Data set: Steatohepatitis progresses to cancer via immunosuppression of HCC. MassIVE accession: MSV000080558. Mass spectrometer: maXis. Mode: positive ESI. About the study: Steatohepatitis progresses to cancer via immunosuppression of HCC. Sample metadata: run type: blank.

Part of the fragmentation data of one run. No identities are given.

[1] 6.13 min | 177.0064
80.9421:329
112.9824:141
116.9917:223
119.0467:306
131.0003:799
149.0079:576
153.9376:212
164.9923:341
167.0205:364
177.0063:999

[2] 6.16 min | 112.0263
90.0106:70
92.0897:65
93.0199:237
97.0070:161
99.0171:125
106.0157:55
107.0305:51
112.0267:999

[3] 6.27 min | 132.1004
86.0731:43
86.0940:946
87.0970:177
92.9017:55
112.0244:64
112.0465:70
113.9614:43
132.1000:999

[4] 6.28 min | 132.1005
80.9916:23
86.0944:426
86.9710:27
87.0980:36
107.0215:27
108.9783:16
112.0238:132
116.9850:28
132.0997:999

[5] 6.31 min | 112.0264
84.0119:38
88.0033:41
88.0162:32
93.0149:75
95.0235:42
98.0128:34
98.9850:48
99.0222:177
109.0317:47
112.0266:999

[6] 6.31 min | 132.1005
86.0937:997
87.0963:60
88.0123:40
100.9410:33
103.0527:55
104.0127:67
112.0258:195
115.0723:60
128.9837:58
132.0995:999

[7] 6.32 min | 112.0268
74.9951:158
75.0057:119
84.0128:225
88.9993:94
89.0114:94
93.0182:225
99.0188:203
100.0147:133
101.0076:78
108.9379:50
109.0200:92
112.0264:999

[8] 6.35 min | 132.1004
86.0935:821
87.0974:61
93.0156:39
98.0156:54
109.0270:42
112.0264:68
113.9411:32
113.9599:31
122.0213:54
132.0998:999

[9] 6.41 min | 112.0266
75.0070:50
84.0961:73
88.0028:83
88.0243:85
88.9975:34
90.0163:89
93.0187:246
97.0284:48
99.0207:54
100.0143:125
106.0285:57
112.0263:999

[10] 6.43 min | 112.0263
84.0149:172
88.0183:153
90.0131:82
93.0182:396
98.0037:141
99.0186:74
100.0307:82
103.0215:110
109.0245:82
112.0280:999

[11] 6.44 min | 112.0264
75.0074:86
83.0566:57
84.0105:62
93.0158:164
99.0186:96
100.0099:145
101.0213:73
106.0258:80
112.0270:999

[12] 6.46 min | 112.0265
75.0058:59
81.0078:94
90.9420:105
93.0204:137
97.0106:78
98.0173:94
98.9706:51
100.0120:67
103.1255:89
106.0218:137
112.0267:999

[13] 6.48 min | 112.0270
79.0076:65
81.0087:105
84.0131:159
89.0007:61
89.0119:87
93.0182:289
99.0194:69
103.0240:112
112.0265:999

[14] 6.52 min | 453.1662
131.0064:83
184.0047:70
206.9422:75
259.0970:88
273.1031:78
278.0225:67
323.0562:94
342.1550:99
346.8640:75
376.9221:88
393.2278:70
405.2387:107
421.2786:88
453.1691:999

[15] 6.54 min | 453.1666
82.9419:69
133.1153:105
147.1128:80
155.1765:74
178.0079:77
233.9730:98
244.1446:103
248.9284:67
321.2049:77
376.8121:85
414.9518:87
450.3949:72
451.0721:74
453.1674:999

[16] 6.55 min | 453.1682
112.0857:111
151.0039:107
239.1497:107
261.2334:160
268.2022:152
316.1408:156
319.2023:144
328.9198:119
338.2097:177
378.9408:111
395.1103:111
401.0043:115
411.2509:181
453.1644:999

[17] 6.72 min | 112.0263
82.9806:80
89.0141:116
90.0118:88
93.0157:78
97.0094:83
99.0156:148
107.0212:54
112.0257:999

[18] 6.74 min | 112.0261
75.0394:75
88.0121:55
90.0087:77
91.0171:62
93.0173:112
97.0084:85
99.0158:52
100.0096:60
112.0251:999

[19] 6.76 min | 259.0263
121.0986:119
130.9983:287
149.0119:128
166.9761:132
184.9856:561
186.9844:132
189.9677:196
194.9907:205
198.8849:137
203.0027:182
223.0495:999
243.1561:150
257.2497:160
259.0259:561

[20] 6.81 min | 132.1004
86.0938:963
87.0969:110
112.0245:100
114.0517:33
115.9641:30
132.0993:999

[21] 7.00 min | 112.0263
74.9831:105
75.0067:193
84.0123:70
87.0041:91
93.0197:266
97.0059:72
98.0149:228
99.0202:183
103.0196:91
107.0122:78
112.0261:999

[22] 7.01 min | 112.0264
75.0094:123
84.0128:302
85.0470:106
88.0010:74
88.9988:46
90.0125:186
93.0190:380
98.0047:81
98.0179:95
99.0173:165
105.0126:77
107.0203:102
109.0224:169
112.0252:999

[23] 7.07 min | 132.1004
86.0937:529
106.0145:63
112.0237:96
112.9849:39
118.0322:37
132.0999:999

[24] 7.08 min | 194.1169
112.9915:50
116.9533:60
125.9630:42
130.9855:102
135.0409:55
174.0927:72
186.9558:60
194.1149:999

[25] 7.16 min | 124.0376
84.9565:21
107.0579:42
113.9591:29
115.9633:46
124.0374:999

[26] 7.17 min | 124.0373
78.0312:27
98.0263:54
99.9479:12
112.0231:48
122.0184:30
124.0370:999

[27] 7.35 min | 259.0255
130.9995:162
149.0127:144
156.9986:122
166.9755:203
182.0100:118
184.9875:641
186.9772:114
191.9870:118
202.9943:136
207.1296:129
223.0512:870
239.1510:125
256.8904:125
259.0236:999

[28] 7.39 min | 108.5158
87.0053:339
89.4965:96
93.4926:52
93.5144:77
96.0060:118
98.5097:999

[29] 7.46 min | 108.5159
77.9965:382
83.3082:87
87.0035:198
89.5109:123
97.5132:335
98.5094:999
106.5235:65

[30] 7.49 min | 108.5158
75.5096:97
76.4049:79
87.0014:45
89.5055:168
97.5113:131
97.5312:87
98.5098:999
104.5247:97
105.0289:84

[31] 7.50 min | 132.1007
86.0934:999
87.0973:76
97.0063:79
112.0259:36
116.0695:61
132.0990:629

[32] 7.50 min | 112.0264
83.0660:232
83.9917:123
84.0172:275
89.0086:166
93.0187:52
99.0166:298
106.0147:161
109.0185:147
112.0251:999

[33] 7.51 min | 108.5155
77.9943:330
87.0022:999
88.9347:260
95.0128:300
96.0058:120
105.0310:370

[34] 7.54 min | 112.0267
75.0090:129
84.0144:285
93.0173:571
97.0062:138
97.0246:120
98.0014:97
98.0135:110
99.0183:424
101.0093:74
106.0118:129
107.0134:97
107.0209:157
110.0149:138
112.0280:999

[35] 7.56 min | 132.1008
86.0944:771
87.0997:44
87.8991:16
98.0225:49
100.0102:27
107.0243:44
112.0287:102
132.0995:999

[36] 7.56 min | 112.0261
77.0456:103
88.0044:150
90.0146:150
93.0167:223
98.0038:159
99.0018:124
100.0212:133
109.0136:124
110.0166:141
112.0263:999

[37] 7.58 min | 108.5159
77.0016:357
87.0019:999
91.0252:100
95.0096:193
96.0068:649

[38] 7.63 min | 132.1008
86.0676:24
86.0944:999
93.0173:25
98.9692:27
106.0107:42
107.0218:25
115.9621:36
121.0320:38
126.9976:46
132.0997:931

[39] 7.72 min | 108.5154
77.9961:244
80.0409:155
87.0004:999
96.0061:681
96.0231:252

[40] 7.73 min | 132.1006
75.0067:64
86.0576:57
86.0934:981
87.0954:62
100.9399:47
106.0114:64
107.9351:29
112.0269:97
113.9596:44
114.0927:40
115.9620:47
116.0687:36
121.0301:51
132.1001:999

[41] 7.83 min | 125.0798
83.0813:108
84.9564:405
103.9729:184
115.9631:113
125.0807:999

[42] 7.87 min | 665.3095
129.0181:135
155.0128:500
280.1618:131
309.0137:179
313.2046:208
337.2740:208
338.1163:146
339.2898:999
340.2895:576
472.0327:168
480.9982:171
551.6090:135
647.3066:244
665.2999:182

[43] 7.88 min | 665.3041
155.0089:94
304.9514:49
330.9720:48
337.2730:213
339.2907:999
340.2999:52
341.3027:54
356.0768:48
383.0497:60
401.0630:61
572.8665:63
619.5178:52
647.2854:85
665.3040:164

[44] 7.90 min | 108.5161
82.9964:313
86.0027:411
86.9157:235
87.0003:872
88.0213:382
93.0204:264
96.0077:999
98.0138:548
99.9492:372

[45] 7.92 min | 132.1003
85.9163:35
86.0522:38
86.0935:999
87.0827:48
92.9441:43
132.1006:795

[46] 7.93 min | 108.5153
87.0011:999
90.8992:386
96.0068:564
97.0092:228
98.0120:495
98.9237:168

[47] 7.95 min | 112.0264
84.0120:51
88.0020:186
88.0212:119
93.0182:457
97.0091:207
98.0067:190
99.0185:200
103.0769:41
107.0214:115
109.0160:108
112.0273:999

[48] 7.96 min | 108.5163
87.0009:999
95.0118:793
96.0101:852
97.9478:764

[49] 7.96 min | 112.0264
75.0066:88
84.0122:72
89.0001:63
97.0061:239
97.0290:88
99.0191:168
101.0096:77
112.0270:999

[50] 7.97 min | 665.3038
155.0098:178
189.1655:87
201.1209:73
337.2887:150
339.2503:110
339.2885:999
340.2508:76
340.2896:170
468.2037:100
490.2349:81
493.2930:131
506.0263:89
514.3509:92
648.2936:113

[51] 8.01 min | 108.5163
77.9977:509
86.0037:268
87.0033:999
96.0061:583
98.0118:555
99.9411:185
106.0139:370

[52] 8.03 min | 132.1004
86.0941:934
86.9707:34
98.0143:36
112.0258:110
113.9603:105
121.0321:86
132.0992:999

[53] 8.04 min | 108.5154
86.0053:227
87.0010:999
87.0170:375
98.0145:352
105.0082:148

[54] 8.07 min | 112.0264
88.0033:411
88.9994:194
89.9922:150
91.0126:122
93.0016:111
93.0189:533
97.0067:249
98.0059:130
101.0064:126
101.9448:138
102.0224:158
109.0125:47
112.0250:999

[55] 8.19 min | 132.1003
82.9767:25
86.0935:806
87.1009:125
90.9431:40
98.0126:31
108.9877:29
112.0289:41
132.1002:999

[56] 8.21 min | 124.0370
85.0479:40
88.9615:24
102.9711:30
107.0569:55
109.9428:26
120.9814:37
124.0392:999

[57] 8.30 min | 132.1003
86.0943:999
87.0978:165
105.8946:41
106.0773:28
112.0275:34
113.9606:51
114.0902:38
115.9611:29
116.9818:20
120.0260:76
122.0228:41
132.1001:608

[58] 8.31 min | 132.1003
86.0937:945
114.0910:32
132.1003:999

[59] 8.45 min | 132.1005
78.9978:50
86.0937:910
87.0957:106
90.0139:28
98.0135:37
113.9610:28
114.0925:28
132.1002:999

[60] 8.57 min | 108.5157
82.9904:254
87.0024:999
90.9436:135
95.0091:190
105.0291:262

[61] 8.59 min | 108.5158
77.9947:357
87.0020:999
90.9445:187
96.0076:535
105.0272:348

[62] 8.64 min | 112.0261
75.0054:147
78.9962:116
84.0125:165
88.0019:401
88.9949:156
91.0063:129
99.0174:450
100.0106:147
103.0236:134
107.0216:134
108.0136:103
109.0088:112
109.0271:134
112.0274:999

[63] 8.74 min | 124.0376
74.9380:75
80.0463:66
96.9699:47
113.9655:66
116.9715:54
124.0392:999

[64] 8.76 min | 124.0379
84.9561:43
99.9508:95
100.9426:51
112.0302:56
113.9613:43
124.0370:999

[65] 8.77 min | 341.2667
111.0390:79
148.9000:115
165.1681:75
170.9105:108
194.9422:75
230.1307:79
251.8756:104
279.9382:86
289.1426:86
296.1145:104
339.0970:93
339.1290:104
339.1931:90
341.2650:999

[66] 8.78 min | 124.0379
99.9448:85
112.0261:127
113.9636:119
116.9679:46
124.0368:999

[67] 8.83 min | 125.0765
76.9280:173
81.0443:347
84.9566:632
90.0184:275
102.9702:234
115.9616:408
116.9688:326
125.0740:999

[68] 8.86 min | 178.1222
91.0511:73
112.9936:50
118.9978:60
119.0228:86
119.0500:79
130.9998:218
135.1153:109
141.9366:53
149.0118:73
153.9368:73
159.0081:86
167.9829:36
178.1192:999

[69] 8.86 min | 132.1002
85.0447:36
86.0942:636
108.9124:25
111.0202:37
113.9647:45
118.0175:46
132.0999:999

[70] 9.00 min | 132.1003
86.0933:963
87.0976:83
88.0070:50
90.9462:43
100.9373:36
107.0231:65
108.9067:24
112.0282:132
115.9540:42
116.1047:39
132.1004:999

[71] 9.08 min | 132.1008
85.8888:40
86.0935:901
87.1020:65
97.0176:40
101.0098:73
108.0271:61
112.0251:106
113.9378:38
113.9592:33
121.9614:22
132.0998:999

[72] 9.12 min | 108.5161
87.0019:999
96.0064:723
99.9467:181
105.0277:301

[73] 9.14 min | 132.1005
86.0940:874
87.0967:54
88.0008:40
97.0084:55
109.0198:66
111.0184:30
112.0276:110
132.0999:999

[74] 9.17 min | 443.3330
84.0858:32
124.9969:23
148.0495:24
242.0064:33
284.8403:24
297.8977:24
321.2054:33
341.2019:25
363.0018:26
378.1711:28
409.2772:25
437.6536:37
441.7844:25
443.3341:999

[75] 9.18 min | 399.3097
119.0149:77
177.8960:89
184.0745:106
192.1055:70
202.1199:68
321.1752:106
331.2162:94
339.2148:203
353.1467:82
357.2284:82
378.1437:87
379.9094:97
391.2603:89
399.3072:999

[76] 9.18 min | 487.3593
90.0620:30
142.9697:28
181.9295:30
249.9635:37
250.9378:28
333.9959:37
339.2222:28
342.2412:26
379.9235:32
383.0191:28
418.8878:53
434.9163:28
457.2867:34
487.3584:999

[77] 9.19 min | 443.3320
179.9875:56
188.1046:45
239.1730:54
261.1292:51
295.2059:49
303.0809:53
317.1344:41
341.0470:46
351.8710:65
357.2280:77
399.7758:56
400.0234:45
441.2664:45
443.3336:999

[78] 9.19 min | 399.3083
83.0814:45
95.0838:35
102.0905:41
169.0539:42
200.0985:67
227.0972:35
313.2090:55
331.2148:48
339.2112:139
340.2320:44
357.2322:44
359.1586:41
370.7411:42
399.3106:999

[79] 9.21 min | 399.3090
86.0923:48
139.0087:59
150.0673:43
163.0142:43
194.9801:43
204.0884:48
241.9617:43
264.8662:43
295.1768:50
313.1996:95
326.1220:55
335.1937:50
339.2195:132
399.3102:999

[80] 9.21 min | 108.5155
87.0008:999
87.0859:322
96.0051:599

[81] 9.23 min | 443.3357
313.0835:55
331.0471:120
338.0156:59
377.3358:59
393.7818:67
399.7771:59
400.7656:55
408.7929:80
413.2127:48
415.2612:50
419.2646:59
420.8189:53
441.2554:48
443.3326:999

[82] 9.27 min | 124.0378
80.0466:36
83.0570:43
84.9580:98
91.9459:43
124.0388:999

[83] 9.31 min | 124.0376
112.9897:81
113.9614:42
114.0088:84
115.9586:68
116.9725:78
122.0235:99
124.0373:999

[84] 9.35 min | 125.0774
84.9569:999
102.9675:491
114.0403:268
115.9648:633

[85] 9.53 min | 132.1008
86.0938:999
87.0979:110
98.0061:42
112.0283:37
113.9647:37
115.9686:25
132.0995:859

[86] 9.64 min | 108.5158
77.9966:317
81.0425:195
93.0189:292
96.0052:280
98.0151:999
99.9453:195
105.0110:414

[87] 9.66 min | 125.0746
84.0415:320
84.9554:999

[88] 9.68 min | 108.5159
76.9996:322
77.9964:322
81.9361:355
86.9995:511
96.0070:699
98.0126:999

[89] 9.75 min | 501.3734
191.1744:79
272.1379:76
308.8807:70
371.2693:79
395.7664:99
406.2357:70
411.2805:73
411.7531:137
433.7679:73
442.2339:114
457.2946:73
486.3529:85
498.2823:283
501.3743:999

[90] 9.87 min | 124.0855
82.9461:32
102.9529:35
102.9873:36
112.9516:37
119.9580:35
124.0843:999

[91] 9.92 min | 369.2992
189.1312:85
204.8263:114
206.8747:62
209.1874:68
224.0279:72
257.2549:65
275.8251:85
318.1715:75
322.8711:81
326.1378:75
330.9464:88
339.2124:101
367.3022:91
369.3008:999
